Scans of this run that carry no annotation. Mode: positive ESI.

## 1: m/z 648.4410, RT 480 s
{"peak_mz": [648.4406, 447.2885, 117.0594], "h": [100, 1, 1]}

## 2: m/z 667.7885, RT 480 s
{"peak_mz": [667.7876, 648.1057, 648.4406, 648.7748, 649.1078, 649.4422, 647.7715, 647.4314], "h": [100, 37, 35, 20, 9, 2, 2, 1]}

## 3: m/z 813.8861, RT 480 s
{"peak_mz": [813.8846, 789.5331, 789.8627, 765.1825, 765.5178, 794.5364, 764.8516, 794.1966, 790.1979, 648.4408, 799.0351, 760.5144, 648.1054, 798.7804, 667.4506, 776.7710, 794.8704, 799.2836, 810.8628, 810.5257, 810.2875, 776.5178, 667.7895, 811.5120, 790.5225, 773.2602, 777.0153, 795.2043], "h": [100, 5, 4, 4, 3, 3, 3, 3, 3, 3, 3, 3, 3, 3, 3, 2, 2, 2, 2, 2, 2, 2, 2, 2, 2, 2, 2, 2]}

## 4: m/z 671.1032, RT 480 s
{"peak_mz": [667.7874, 668.1218, 648.1058, 648.4399, 667.4533, 668.4568, 648.7747, 668.7915, 649.1087, 649.4419, 669.1255], "h": [100, 73, 44, 44, 40, 33, 25, 12, 12, 4, 4]}

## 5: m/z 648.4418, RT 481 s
{"peak_mz": [648.4412, 447.2877, 409.2585, 117.0600, 389.2432], "h": [100, 1, 1, 1, 1]}

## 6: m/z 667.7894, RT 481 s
{"peak_mz": [667.7892, 648.1061, 648.4417, 648.7759, 649.1105, 649.4461, 647.7709], "h": [100, 26, 24, 14, 5, 2, 1]}

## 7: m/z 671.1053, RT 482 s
{"peak_mz": [667.7891, 668.1237, 667.4548, 668.4579, 648.4415, 648.1074, 648.7759, 668.7932, 649.1101, 669.1266], "h": [100, 69, 36, 33, 31, 31, 17, 11, 8, 4]}

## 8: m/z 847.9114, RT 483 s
{"peak_mz": [847.9100, 799.2125, 828.5634, 799.5459, 828.2252, 798.8795, 828.8960, 794.1962, 823.8918, 823.5492, 813.5407, 799.8790, 789.5289, 829.2307, 824.2301, 667.4540, 789.8705, 648.4431, 790.2009, 802.5363, 845.0800, 765.1890, 802.2859, 667.7898, 844.5434, 843.8997, 764.8527, 800.2176], "h": [100, 7, 6, 6, 5, 4, 4, 2, 2, 2, 2, 2, 2, 2, 2, 2, 2, 2, 2, 2, 2, 2, 1, 1, 1, 1, 1, 1]}

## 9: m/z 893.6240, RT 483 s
{"peak_mz": [893.6232, 864.6033, 865.1050, 865.6049, 847.9099, 848.2455, 867.2589, 833.2343, 867.5884, 847.5779, 833.5675, 832.8975, 848.5806, 867.9229, 862.5839, 813.8871, 833.9042, 862.9168, 866.9240, 866.1059, 891.9358, 868.2496, 157.0975, 813.5460, 858.6005, 814.2175, 891.5827, 876.9263], "h": [100, 41, 32, 11, 9, 7, 6, 5, 5, 5, 4, 4, 3, 3, 3, 3, 3, 3, 2, 2, 2, 2, 2, 2, 2, 2, 1, 1]}

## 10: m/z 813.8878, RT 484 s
{"peak_mz": [813.8875, 789.8667, 789.5344, 764.8551, 790.1965, 765.1870, 667.4537, 776.7668, 765.5219, 794.5430, 760.5236, 794.2056, 667.7913, 760.8508, 790.5358, 810.1978, 777.0184, 751.2470, 794.8706, 798.7766, 810.8542, 648.4464, 648.1086, 811.5336, 760.1879, 668.4568, 751.4995, 776.5205], "h": [100, 8, 8, 5, 5, 5, 4, 4, 4, 4, 4, 4, 4, 4, 3, 3, 3, 3, 3, 3, 3, 3, 3, 3, 2, 2, 2, 2]}

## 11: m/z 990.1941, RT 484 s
{"peak_mz": [990.1931, 960.6693, 988.6846, 961.1731, 930.6312, 961.6753, 930.9641, 931.2956, 930.2931, 945.3055, 964.6527, 964.3171, 864.6052, 962.1743, 964.9786, 865.1024, 117.0593, 945.6431, 944.9747, 847.9084, 911.6205, 959.6506, 945.9805, 175.1077, 865.6044, 965.3218, 881.9359, 894.1207], "h": [100, 15, 14, 12, 5, 5, 3, 3, 2, 2, 2, 2, 2, 2, 2, 2, 1, 1, 1, 1, 1, 1, 1, 1, 1, 1, 1, 1]}

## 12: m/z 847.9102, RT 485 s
{"peak_mz": [847.9095, 799.2106, 799.5406, 798.8748, 828.5572, 799.8731, 823.8897, 828.8918, 828.2301, 789.8681, 844.5816, 823.5547, 667.4559, 813.5427, 818.5555, 824.2203, 789.5369, 800.2106, 802.2834, 776.7672, 667.7865, 765.5117, 790.2015, 845.2183, 818.2262, 668.1296, 794.5333, 829.2255], "h": [100, 8, 6, 5, 5, 3, 3, 3, 2, 2, 2, 2, 2, 2, 2, 2, 2, 2, 2, 1, 1, 1, 1, 1, 1, 1, 1, 1]}

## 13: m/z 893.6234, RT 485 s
{"peak_mz": [893.6223, 864.6003, 865.1011, 865.6061, 847.9079, 867.5893, 867.2562, 847.5747, 833.5700, 832.8975, 848.2462, 833.2313, 867.9236, 833.9031, 866.1078, 848.5775, 866.9222, 862.5820, 157.0963, 862.9257, 868.2576, 813.8871, 891.9319, 813.5455, 834.2314, 858.5994, 891.6022, 859.1078], "h": [100, 27, 19, 8, 7, 6, 5, 5, 5, 4, 4, 3, 3, 3, 3, 2, 2, 2, 2, 2, 2, 1, 1, 1, 1, 1, 1, 1]}

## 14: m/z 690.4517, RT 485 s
{"peak_mz": [667.4542, 667.7885, 687.1364, 668.1226, 687.4697, 668.4577, 686.8005, 687.8052, 667.1169, 666.7818, 668.7938, 648.1058, 688.1375, 648.4426, 648.7749], "h": [100, 93, 56, 55, 41, 25, 21, 19, 15, 14, 9, 7, 7, 7, 3]}

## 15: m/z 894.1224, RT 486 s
{"peak_mz": [894.1217, 864.5991, 865.1000, 865.6009, 833.2296, 847.9077, 867.5900, 848.2403, 847.5747, 832.8951, 867.9200, 833.5640, 848.5780, 867.2484, 868.2560, 892.6102, 157.0949, 833.9027, 866.1072, 866.9192, 891.9331, 892.2655, 891.6009, 848.9069, 862.9138, 859.0934, 858.6021, 868.5760], "h": [100, 22, 17, 7, 5, 5, 5, 4, 4, 4, 3, 3, 3, 3, 2, 2, 2, 2, 2, 1, 1, 1, 1, 1, 1, 1, 1, 1]}

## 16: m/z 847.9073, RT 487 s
{"peak_mz": [847.9069, 799.2053, 799.5399, 798.8740, 799.8779, 823.5505, 667.4537, 828.5567, 823.8829, 824.2245, 789.5283, 794.5327, 818.8957, 667.7858, 828.8882, 818.2154, 668.1233, 818.5563, 844.5891, 824.5576, 787.7663, 794.1994, 829.2232, 790.2054, 802.2802, 827.5480, 828.2251, 835.5524], "h": [100, 9, 7, 5, 4, 3, 3, 3, 3, 2, 2, 2, 2, 2, 2, 2, 2, 2, 2, 2, 1, 1, 1, 1, 1, 1, 1, 1]}

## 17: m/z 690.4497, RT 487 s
{"peak_mz": [667.4518, 667.7866, 687.1336, 668.1210, 687.4682, 686.7990, 668.4552, 687.8024, 666.7812, 667.1151, 668.7895, 688.1354, 688.4720, 648.4387, 648.1027], "h": [100, 92, 70, 56, 52, 25, 25, 22, 13, 12, 9, 8, 3, 3, 3]}

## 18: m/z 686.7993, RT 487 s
{"peak_mz": [686.7996, 667.4523, 667.7870, 668.1212, 668.4565, 666.7801, 667.1140, 668.7891, 683.1326, 683.4667], "h": [100, 85, 84, 49, 20, 11, 10, 6, 4, 4]}

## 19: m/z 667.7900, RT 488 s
{"peak_mz": [667.7897, 648.4415, 648.1065, 648.7763, 649.1122, 389.2431], "h": [100, 3, 3, 1, 1, 1]}

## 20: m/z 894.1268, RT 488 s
{"peak_mz": [894.1257, 864.6022, 865.1035, 833.2333, 847.9089, 867.5894, 865.6058, 833.5711, 847.5732, 832.8962, 867.9243, 848.2410, 867.2576, 868.2567, 848.5807, 833.9045, 157.0965, 834.2343, 892.6064, 891.9355, 866.9259, 866.1078, 891.6005, 892.2643, 848.9188, 862.9227, 859.0995, 813.8832], "h": [100, 11, 7, 5, 4, 4, 4, 3, 3, 3, 3, 2, 2, 2, 2, 2, 1, 1, 1, 1, 1, 1, 1, 1, 1, 1, 1, 1]}

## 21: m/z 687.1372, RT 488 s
{"peak_mz": [687.1371, 667.4550, 667.7892, 668.1240, 685.4389, 668.4587, 667.1199, 668.7915, 666.7838], "h": [100, 78, 75, 42, 35, 20, 6, 5, 5]}

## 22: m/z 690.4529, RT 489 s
{"peak_mz": [687.1373, 667.7896, 667.4543, 687.4713, 668.1238, 686.8024, 687.8055, 668.4590, 688.1394, 668.7922, 667.1182, 666.7830, 688.4722], "h": [100, 100, 99, 77, 57, 36, 34, 25, 13, 10, 9, 8, 4]}

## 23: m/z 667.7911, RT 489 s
{"peak_mz": [667.7907, 648.1097, 648.4447, 648.7795, 447.2870], "h": [100, 1, 1, 1, 1]}

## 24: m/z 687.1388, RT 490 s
{"peak_mz": [687.1383, 667.4556, 667.7906, 668.1249, 685.4403, 668.4590, 668.7938, 667.1199, 666.7840], "h": [100, 69, 65, 36, 29, 15, 5, 5, 4]}

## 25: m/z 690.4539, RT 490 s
{"peak_mz": [687.1384, 667.7905, 667.4557, 687.4724, 668.1254, 687.8068, 686.8034, 668.4589, 688.1415, 668.7943, 667.1180, 666.7823, 688.4792], "h": [100, 80, 79, 72, 47, 34, 33, 20, 12, 9, 6, 4, 4]}

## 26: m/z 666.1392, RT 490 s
{"peak_mz": [648.1057, 447.2873, 117.0595, 663.1180, 467.3059, 389.2437, 662.7791, 648.4410, 496.3277, 175.1085, 663.4538, 380.2394, 313.1862, 409.2610, 505.3329, 438.2808, 648.7788, 621.4238, 438.7851, 186.1011, 233.1544, 525.3506], "h": [100, 97, 93, 91, 87, 86, 85, 81, 78, 78, 74, 66, 64, 64, 63, 56, 47, 45, 44, 43, 40, 40]}

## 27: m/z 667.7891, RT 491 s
{"peak_mz": [667.7888, 648.4412, 117.0597, 648.1055, 447.2871, 389.2422], "h": [100, 1, 1, 1, 1, 1]}

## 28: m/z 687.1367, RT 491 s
{"peak_mz": [687.1365, 667.4547, 667.7894, 668.1235, 685.4386, 668.4583, 668.7932, 666.7803, 667.1181], "h": [100, 56, 54, 30, 25, 13, 4, 3, 2]}

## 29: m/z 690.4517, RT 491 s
{"peak_mz": [687.1366, 687.4709, 667.4541, 667.7891, 668.1240, 686.8020, 687.8060, 668.4573, 688.1400, 668.7927, 688.4719, 667.1169], "h": [100, 76, 70, 69, 43, 35, 35, 20, 13, 6, 4, 3]}

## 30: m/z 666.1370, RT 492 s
{"peak_mz": [662.7819, 117.0598, 447.2870, 175.1090, 663.1130, 409.2590, 389.2426, 438.2815, 648.1115, 505.3319, 525.3463, 621.4179, 648.4439, 563.3769, 467.3037, 663.4530, 380.2376, 554.3707, 313.1849, 438.7810, 371.2300, 554.8719, 233.1558, 662.4473], "h": [100, 98, 85, 78, 75, 74, 73, 66, 66, 61, 60, 53, 52, 48, 48, 47, 45, 44, 43, 40, 39, 37, 34, 34]}

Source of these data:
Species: Paenibacillus
Instrument: impact HD
Time: 48 h
Medium: BHI
Material: bacterial culture extract
Treatment: no additive
Study: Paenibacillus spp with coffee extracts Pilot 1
